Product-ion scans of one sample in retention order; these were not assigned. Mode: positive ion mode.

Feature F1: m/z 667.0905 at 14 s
648.232 = 58; 630.221 = 82; 623.029 = 162; 622.031 = 999; 540.015 = 72; 468.175 = 53; 450.167 = 37; 324.129 = 50; 306.119 = 137; 288.106 = 49

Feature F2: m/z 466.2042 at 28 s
466.205 = 623; 420.161 = 67; 305.155 = 148; 304.150 = 999; 286.140 = 78; 258.109 = 301; 245.101 = 274; 240.099 = 54; 214.118 = 51; 213.074 = 78

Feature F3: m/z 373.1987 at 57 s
337.175 = 122; 319.164 = 126; 271.147 = 141; 176.107 = 90; 175.123 = 134; 150.127 = 153; 149.117 = 120; 148.113 = 999; 140.069 = 88; 134.100 = 95

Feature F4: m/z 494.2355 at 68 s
494.234 = 848; 448.192 = 98; 333.187 = 223; 332.183 = 999; 304.152 = 138; 287.144 = 73; 286.140 = 398; 268.127 = 66; 212.105 = 67; 198.089 = 77

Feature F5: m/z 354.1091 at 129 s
247.047 = 80; 237.033 = 64; 229.039 = 107; 219.017 = 88; 196.049 = 65; 195.065 = 999; 182.997 = 131; 182.038 = 75; 173.029 = 139; 127.042 = 157

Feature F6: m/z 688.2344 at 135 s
358.120 = 124; 357.117 = 999; 195.065 = 139; 173.083 = 22

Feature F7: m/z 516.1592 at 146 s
357.118 = 183; 348.099 = 74; 347.094 = 999; 331.102 = 37; 268.067 = 46; 263.053 = 38; 254.059 = 39; 195.063 = 119; 185.042 = 73; 182.035 = 41

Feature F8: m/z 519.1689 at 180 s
519.170 = 999; 431.122 = 20; 357.117 = 112; 349.107 = 31; 348.105 = 56; 347.095 = 733; 263.057 = 21; 195.063 = 59; 185.042 = 48; 149.024 = 25

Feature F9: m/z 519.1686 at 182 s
519.170 = 999; 358.119 = 41; 357.116 = 68; 348.101 = 121; 347.097 = 764; 195.068 = 91; 186.050 = 42

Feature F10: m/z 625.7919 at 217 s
624.034 = 185; 623.032 = 999; 622.028 = 512; 559.020 = 29; 558.019 = 31; 541.008 = 79; 540.004 = 83; 477.990 = 43; 455.990 = 29; 393.970 = 27

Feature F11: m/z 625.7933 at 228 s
624.034 = 188; 623.032 = 999; 622.030 = 512; 559.018 = 33; 558.019 = 30; 541.011 = 92; 540.008 = 99; 477.991 = 56; 475.993 = 35; 393.972 = 45

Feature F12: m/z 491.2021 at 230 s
446.166 = 103; 445.163 = 437; 308.161 = 92; 283.109 = 228; 266.104 = 145; 265.099 = 684; 247.085 = 87; 239.083 = 121; 236.091 = 213; 235.087 = 999

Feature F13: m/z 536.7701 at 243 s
529.261 = 44; 528.768 = 185; 528.263 = 583; 527.765 = 999; 414.338 = 83; 112.076 = 72

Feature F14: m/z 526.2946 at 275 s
520.267 = 479; 519.767 = 999; 463.249 = 166; 457.704 = 204; 457.208 = 897; 416.354 = 633; 255.212 = 210; 161.129 = 177; 145.052 = 348; 127.040 = 331

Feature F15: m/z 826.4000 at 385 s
581.305 = 76; 580.301 = 62; 363.282 = 53; 362.280 = 200; 361.273 = 999; 221.041 = 53; 220.037 = 264; 203.057 = 80

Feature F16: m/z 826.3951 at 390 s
790.379 = 93; 628.318 = 102; 611.320 = 78; 581.302 = 355; 580.305 = 999; 562.295 = 215; 362.275 = 99; 361.274 = 660; 220.035 = 129; 152.070 = 120

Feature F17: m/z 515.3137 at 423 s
515.317 = 35; 478.332 = 46; 460.250 = 129; 459.249 = 999; 415.218 = 46; 313.274 = 252; 184.075 = 31; 146.983 = 206; 104.109 = 211

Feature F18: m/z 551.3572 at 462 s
551.356 = 999; 184.074 = 139

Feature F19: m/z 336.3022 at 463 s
336.303 = 999; 308.306 = 23; 267.286 = 16; 266.286 = 43; 140.080 = 22; 139.076 = 108; 126.068 = 80; 124.051 = 25

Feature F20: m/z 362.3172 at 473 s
362.318 = 999; 292.302 = 49; 139.077 = 140; 138.068 = 58; 126.067 = 124

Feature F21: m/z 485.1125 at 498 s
485.114 = 999; 365.251 = 42; 302.059 = 40; 301.061 = 57; 300.064 = 37; 299.065 = 36; 281.053 = 27; 227.041 = 98; 226.050 = 56; 225.059 = 77

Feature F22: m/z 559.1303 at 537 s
559.131 = 999; 358.071 = 48; 357.069 = 92; 355.070 = 43; 301.059 = 83; 299.066 = 44; 287.007 = 43; 225.059 = 71; 224.065 = 45; 223.064 = 82

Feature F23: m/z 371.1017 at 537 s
299.065 = 545; 287.009 = 130; 286.011 = 155; 285.011 = 999; 283.033 = 138; 281.052 = 119; 268.977 = 181; 266.999 = 299; 167.056 = 140; 73.048 = 151

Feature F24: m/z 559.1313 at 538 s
559.130 = 999; 357.069 = 126; 356.070 = 50; 301.060 = 91; 300.061 = 43; 299.062 = 49; 287.006 = 54; 227.040 = 51; 225.061 = 92; 223.065 = 94

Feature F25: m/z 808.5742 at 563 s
808.578 = 93; 806.566 = 62; 750.511 = 51; 749.502 = 72; 747.486 = 51; 625.516 = 75; 623.503 = 51; 185.079 = 44; 184.075 = 999; 146.982 = 151

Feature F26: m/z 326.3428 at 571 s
326.341 = 999; 257.268 = 60; 256.265 = 458; 102.092 = 21; 88.076 = 31

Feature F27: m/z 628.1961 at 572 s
371.101 = 211; 359.029 = 253; 357.068 = 209; 356.071 = 312; 355.070 = 999; 300.064 = 139; 299.062 = 507; 285.010 = 347; 225.043 = 237; 223.064 = 544

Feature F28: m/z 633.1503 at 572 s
633.150 = 999; 361.026 = 55; 357.068 = 146; 356.073 = 79; 355.071 = 102; 301.060 = 74; 300.064 = 47; 299.062 = 66; 225.059 = 53; 223.065 = 92

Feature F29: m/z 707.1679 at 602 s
707.169 = 999; 361.028 = 64; 359.030 = 48; 357.068 = 112; 356.070 = 71; 355.070 = 85; 301.060 = 57; 299.063 = 70; 225.061 = 40; 223.066 = 59

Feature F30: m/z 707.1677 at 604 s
707.167 = 999; 361.027 = 68; 360.029 = 58; 357.068 = 125; 356.072 = 91; 355.068 = 92; 301.061 = 95; 299.063 = 78; 225.060 = 62; 223.065 = 65

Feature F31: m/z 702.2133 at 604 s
371.102 = 237; 360.031 = 194; 359.029 = 403; 357.070 = 245; 356.071 = 452; 355.070 = 999; 299.063 = 553; 285.011 = 414; 225.045 = 214; 223.064 = 497

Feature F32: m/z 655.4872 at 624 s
655.491 = 999; 653.475 = 111; 375.251 = 24; 339.292 = 20; 337.270 = 26; 319.223 = 31

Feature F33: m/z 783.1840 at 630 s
783.185 = 575; 781.186 = 999; 358.071 = 21; 357.068 = 23; 356.073 = 21; 301.062 = 21; 184.074 = 504

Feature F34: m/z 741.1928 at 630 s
415.038 = 270; 360.030 = 169; 359.027 = 558; 300.062 = 218; 299.063 = 951; 239.095 = 301; 225.043 = 241; 184.074 = 999; 167.058 = 277; 149.046 = 256

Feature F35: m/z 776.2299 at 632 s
429.090 = 185; 371.102 = 295; 359.029 = 441; 357.067 = 248; 356.071 = 359; 355.071 = 999; 299.063 = 566; 285.010 = 261; 223.064 = 283; 184.075 = 593

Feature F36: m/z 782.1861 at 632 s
782.188 = 416; 599.500 = 39; 357.066 = 51; 356.071 = 47; 355.072 = 71; 301.062 = 54; 185.080 = 44; 184.074 = 999; 146.980 = 30; 86.097 = 29

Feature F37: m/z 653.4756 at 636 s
653.476 = 999; 651.511 = 118; 317.214 = 129; 173.022 = 44; 137.058 = 46

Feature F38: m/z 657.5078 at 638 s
657.505 = 999; 655.490 = 321; 654.482 = 104; 654.437 = 63; 377.260 = 61; 337.274 = 42; 321.242 = 48

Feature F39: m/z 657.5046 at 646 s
657.503 = 999; 655.493 = 729; 339.282 = 56; 319.225 = 86

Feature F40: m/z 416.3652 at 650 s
416.366 = 193; 205.125 = 37; 192.112 = 23; 191.108 = 152; 177.093 = 68; 164.082 = 34; 152.082 = 99; 151.076 = 999; 150.069 = 177; 123.081 = 30

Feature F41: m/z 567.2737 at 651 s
440.349 = 58; 439.349 = 350; 438.348 = 999; 310.315 = 48; 282.280 = 112; 172.053 = 47

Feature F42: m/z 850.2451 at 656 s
429.090 = 237; 372.104 = 148; 371.103 = 393; 359.030 = 355; 357.069 = 182; 356.071 = 360; 355.070 = 999; 299.064 = 429; 285.011 = 183; 223.065 = 254

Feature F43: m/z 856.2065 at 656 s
856.203 = 999; 373.100 = 77; 371.101 = 87; 358.066 = 77; 357.070 = 264; 356.071 = 201; 355.070 = 207; 300.063 = 76; 299.063 = 99; 223.065 = 77

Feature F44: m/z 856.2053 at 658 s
856.205 = 999; 374.096 = 89; 361.029 = 89; 359.031 = 98; 358.062 = 83; 357.069 = 272; 356.067 = 145; 355.071 = 247; 299.061 = 108; 224.066 = 90

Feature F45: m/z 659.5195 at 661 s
659.519 = 918; 657.504 = 999; 657.412 = 37; 656.488 = 66; 377.261 = 41; 375.249 = 55; 321.245 = 102; 319.225 = 108

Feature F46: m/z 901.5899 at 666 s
901.593 = 999; 766.510 = 52; 601.521 = 59; 591.367 = 55; 326.063 = 112; 290.052 = 42

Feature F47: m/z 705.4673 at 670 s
705.463 = 26; 703.541 = 47; 639.490 = 103; 638.483 = 475; 638.406 = 31; 637.480 = 999; 323.199 = 26

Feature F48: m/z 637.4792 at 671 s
637.480 = 999; 634.514 = 55; 634.462 = 40

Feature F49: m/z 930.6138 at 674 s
930.618 = 999; 928.141 = 39; 907.609 = 29; 765.495 = 26; 649.420 = 29; 638.477 = 31; 637.477 = 77; 533.331 = 33

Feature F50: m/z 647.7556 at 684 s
647.753 = 999; 645.511 = 67; 588.460 = 59; 587.468 = 96; 560.500 = 141; 417.233 = 60; 264.278 = 62

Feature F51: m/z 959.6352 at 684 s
959.636 = 999; 957.149 = 28; 823.534 = 38; 707.452 = 41; 157.125 = 26

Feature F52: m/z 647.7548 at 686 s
647.756 = 999; 645.498 = 38; 632.755 = 55; 632.089 = 51; 80.949 = 35

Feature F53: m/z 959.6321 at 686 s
959.634 = 999; 957.678 = 49; 707.461 = 56; 591.371 = 38; 417.248 = 49; 99.080 = 32

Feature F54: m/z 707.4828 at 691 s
641.500 = 113; 640.497 = 469; 640.420 = 24; 639.496 = 999; 325.209 = 24; 90.978 = 29

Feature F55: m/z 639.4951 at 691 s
639.497 = 999; 639.407 = 27

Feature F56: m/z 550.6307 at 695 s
550.629 = 999; 298.341 = 42

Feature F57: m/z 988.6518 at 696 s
988.658 = 999; 966.152 = 43; 823.536 = 56; 765.505 = 104; 707.463 = 45; 649.417 = 41; 639.502 = 42

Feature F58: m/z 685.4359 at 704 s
685.433 = 999; 683.510 = 22; 683.443 = 21

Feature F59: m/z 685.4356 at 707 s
685.435 = 999

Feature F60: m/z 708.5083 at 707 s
665.465 = 120; 664.457 = 492; 663.452 = 914; 608.395 = 493; 607.390 = 999; 552.328 = 303; 551.331 = 915; 496.266 = 147; 495.265 = 828; 439.211 = 146

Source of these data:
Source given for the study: food metagenome
MS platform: maXis
Preparation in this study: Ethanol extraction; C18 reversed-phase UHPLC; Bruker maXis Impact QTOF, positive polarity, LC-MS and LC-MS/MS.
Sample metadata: extract: ethanol; setting: New York food; material: food; method: C18 RP-UHPLC, maXis Impact, positive mode
Project: UrbanizationGradient Foods
